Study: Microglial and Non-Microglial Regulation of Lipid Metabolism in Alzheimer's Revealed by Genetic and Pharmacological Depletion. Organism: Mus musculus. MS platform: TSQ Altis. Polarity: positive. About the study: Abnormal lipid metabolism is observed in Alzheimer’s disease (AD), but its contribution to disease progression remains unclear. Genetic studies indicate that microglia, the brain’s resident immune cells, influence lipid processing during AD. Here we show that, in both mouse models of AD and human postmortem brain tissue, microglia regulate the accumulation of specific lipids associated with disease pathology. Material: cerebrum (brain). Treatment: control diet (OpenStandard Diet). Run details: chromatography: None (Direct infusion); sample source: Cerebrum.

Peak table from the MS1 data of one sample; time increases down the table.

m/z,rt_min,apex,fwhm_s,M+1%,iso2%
503.5,0.43,6.2e4,9,-,-
654.2,0.43,5.2e4,12,-,-
656.8,0.43,5.1e4,13,-,-
558.2,0.43,5.0e4,9,-,-
662.2,0.43,4.6e4,10,-,-
532.7,0.43,4.6e4,9,-,-
997.2,0.43,4.2e4,12,-,-
982.5,0.43,4.1e4,16,-,-
533.7,0.43,4.1e4,16,-,-
504.9,0.43,3.7e4,10,-,-
887.4,0.43,3.4e4,7,-,-
636.1,0.43,2.5e4,11,-,-
920.6,0.43,2.5e4,14,-,-
549.3,0.45,2.0e5,3,-,-
725.2,0.45,1.8e5,8,-,-
756.5,0.45,1.6e5,8,-,-
726.7,0.45,1.5e5,4,-,-
772.2,0.45,1.5e5,4,-,-
862.6,0.45,1.2e5,10,-,-
618.4,0.45,8.8e4,6,-,-
592.4,0.45,8.5e4,6,-,-
800.7,0.45,8.4e4,5,-,-
892.8,0.45,7.6e4,7,-,-
658.3,0.45,7.3e4,8,-,-
604.0,0.45,6.9e4,6,-,-
599.9,0.45,6.4e4,5,-,-
947.8,0.45,6.4e4,4,-,-
605.0,0.45,5.7e4,6,-,-
976.6,0.45,5.4e4,11,-,-
594.9,0.45,5.3e4,11,-,-
865.9,0.45,5.0e4,11,-,-
872.3,0.45,4.9e4,5,36,-
975.8,0.45,4.8e4,9,-,-
564.6,0.45,4.4e4,11,-,-
876.1,0.45,3.6e4,4,-,-
964.9,0.45,3.3e4,10,-,-
955.2,0.45,3.3e4,13,-,-
980.0,0.45,3.2e4,6,-,-
987.4,0.45,3.1e4,15,-,-
579.8,0.45,2.8e4,10,-,-
975.0,0.45,2.7e4,12,-,-
637.4,0.47,2.1e5,5,38,-
526.0,0.47,1.5e5,8,-,-
883.5,0.47,1.2e5,5,-,-
884.2,0.47,1.0e5,8,-,-
527.1,0.47,9.8e4,9,43,-
713.7,0.47,8.8e4,4,-,-
693.8,0.47,8.7e4,8,-,-
530.8,0.47,7.4e4,8,-,-
642.6,0.47,7.3e4,4,-,-
627.0,0.47,6.3e4,20,-,-
712.6,0.47,6.2e4,9,-,-
531.7,0.47,5.7e4,11,-,-
930.3,0.47,5.3e4,4,-,-
506.3,0.47,4.9e4,5,-,-
885.8,0.47,4.6e4,13,-,-
943.1,0.47,4.1e4,5,-,-
898.9,0.47,4.1e4,6,-,-
963.4,0.47,4.0e4,6,-,-
991.3,0.47,4.0e4,6,-,-
932.7,0.47,3.9e4,7,91,-
589.3,0.48,2.4e5,5,33,-
588.4,0.48,2.3e5,4,-,-
706.6,0.48,2.1e5,4,-,-
516.3,0.48,1.6e5,8,-,-
641.8,0.48,1.0e5,6,-,-
641.3,0.48,7.1e4,21,-,-
872.6,0.48,5.5e4,14,-,-
664.0,0.48,5.0e4,14,-,-
946.5,0.48,4.8e4,6,-,-
983.2,0.48,4.0e4,6,-,-
883.3,0.48,3.8e4,8,-,-
945.9,0.48,3.6e4,13,-,-
992.0,0.48,3.5e4,19,-,-
696.5,0.50,2.6e5,4,-,-
537.4,0.50,2.3e5,4,-,-
848.5,0.50,1.8e5,11,-,-
538.4,0.50,1.3e5,5,-,-
587.0,0.50,7.5e4,9,-,-
909.6,0.50,7.5e4,8,-,-
539.0,0.50,4.9e4,13,-,-
956.8,0.50,3.3e4,18,-,-
951.3,0.50,3.0e4,12,-,-
757.6,0.52,2.2e5,12,-,-
622.9,0.52,1.5e5,7,-,-
966.2,0.52,8.9e4,4,74,-
652.9,0.52,8.4e4,8,-,-
565.3,0.52,7.9e4,8,-,-
875.7,0.52,7.6e4,6,-,-
520.2,0.52,5.5e4,16,-,-
986.9,0.52,4.7e4,10,-,-
988.9,0.52,4.4e4,13,81,-
931.2,0.52,4.3e4,15,-,-
903.9,0.52,3.4e4,12,-,-
610.0,0.53,1.5e5,4,-,-
940.9,0.53,1.1e5,6,-,-
717.0,0.53,9.8e4,6,-,-
797.2,0.53,9.5e4,6,-,-
555.7,0.53,9.5e4,4,-,-
880.5,0.53,8.8e4,4,-,-
639.3,0.53,7.6e4,14,-,-
512.4,0.53,7.2e4,6,-,-
881.1,0.53,7.1e4,16,-,-
967.6,0.53,5.9e4,8,-,-
862.8,0.53,5.0e4,10,-,-
513.9,0.53,3.9e4,11,-,-
852.9,0.53,3.8e4,12,-,-
977.2,0.53,3.0e4,10,-,-
772.6,0.55,1.5e5,5,-,-
778.1,0.55,1.4e5,16,-,-
585.8,0.55,1.4e5,6,-,-
585.3,0.55,1.3e5,7,60,-
873.6,0.55,1.2e5,14,71,-
784.1,0.55,1.0e5,4,-,-
721.8,0.55,8.5e4,4,-,-
671.0,0.55,8.3e4,7,-,-
968.2,0.55,7.3e4,8,-,-
915.9,0.55,7.0e4,5,-,-
890.7,0.55,4.3e4,12,-,-
514.7,0.55,3.7e4,4,-,-
954.0,0.55,3.5e4,13,-,-
501.3,0.57,2.4e5,6,-,-
659.8,0.57,2.1e5,7,-,-
502.3,0.57,1.4e5,5,-,-
550.8,0.57,1.3e5,5,-,-
745.8,0.57,1.1e5,6,-,-
500.4,0.57,9.7e4,6,-,-
597.4,0.57,8.0e4,10,-,-
532.4,0.57,6.9e4,22,-,-
750.9,0.57,6.6e4,11,-,-
609.1,0.57,6.5e4,8,-,-
672.0,0.57,6.2e4,17,-,-
854.0,0.57,5.4e4,12,-,-
902.7,0.57,5.2e4,15,-,-
619.8,0.57,5.1e4,10,-,-
913.4,0.57,4.2e4,7,-,-
918.1,0.57,4.0e4,11,-,-
922.6,0.57,4.0e4,14,-,-
945.2,0.57,3.9e4,14,-,-
857.2,0.57,3.9e4,12,-,-
895.1,0.57,3.6e4,16,-,-
651.1,0.57,3.3e4,6,-,-
940.2,0.57,3.0e4,9,-,-
669.3,0.58,2.3e5,4,45,-
797.5,0.58,2.0e5,4,-,-
604.3,0.58,1.6e5,5,-,-
603.4,0.58,1.2e5,7,-,-
924.6,0.58,9.2e4,5,-,-
980.2,0.58,6.9e4,6,-,-
555.3,0.58,5.6e4,23,-,-
943.6,0.58,4.9e4,9,-,-
557.5,0.58,4.8e4,11,-,-
522.8,0.58,4.7e4,10,-,-
563.0,0.58,4.6e4,12,-,-
595.8,0.58,4.5e4,11,-,-
923.6,0.58,4.2e4,5,-,-
975.6,0.58,3.6e4,17,-,-
938.4,0.58,3.5e4,18,-,-
632.5,0.60,2.5e5,5,-,-
777.6,0.60,2.1e5,7,-,-
546.4,0.60,1.8e5,4,-,-
601.6,0.60,1.6e5,9,-,-
679.8,0.60,1.5e5,6,-,-
717.1,0.60,1.2e5,6,-,-
959.1,0.60,1.1e5,5,36,-
587.4,0.60,1.0e5,13,-,-
676.1,0.60,8.7e4,4,-,-
594.3,0.60,7.3e4,9,-,-
612.9,0.60,7.1e4,8,-,-
958.4,0.60,6.8e4,7,-,-
811.0,0.60,6.6e4,7,-,-
879.3,0.60,6.3e4,8,-,-
675.1,0.60,6.2e4,8,-,-
668.3,0.60,6.1e4,18,-,-
936.1,0.60,5.5e4,15,-,-
855.0,0.60,5.1e4,7,-,-
716.1,0.60,5.0e4,19,-,-
942.8,0.60,4.6e4,15,-,-
998.8,0.60,4.4e4,8,-,-
864.5,0.60,4.4e4,17,-,-
624.3,0.60,4.0e4,5,-,-
950.0,0.60,3.8e4,24,-,-
689.7,0.62,2.4e5,6,-,-
687.5,0.62,2.1e5,8,-,-
688.8,0.62,1.3e5,11,-,-
929.8,0.62,1.0e5,6,-,-
763.7,0.62,9.5e4,13,-,-
965.3,0.62,7.9e4,4,-,-
714.0,0.62,7.7e4,11,74,-
868.3,0.62,7.2e4,6,-,-
869.0,0.62,7.1e4,4,-,-
559.1,0.62,7.0e4,15,-,-
614.8,0.62,6.7e4,11,-,-
870.2,0.62,6.5e4,7,-,-
964.4,0.62,6.1e4,4,-,-
831.1,0.62,5.6e4,9,-,-
869.7,0.62,4.9e4,15,-,-
997.6,0.62,3.6e4,28,-,-
994.6,0.62,3.4e4,22,-,-
568.3,0.62,2.8e4,7,-,-
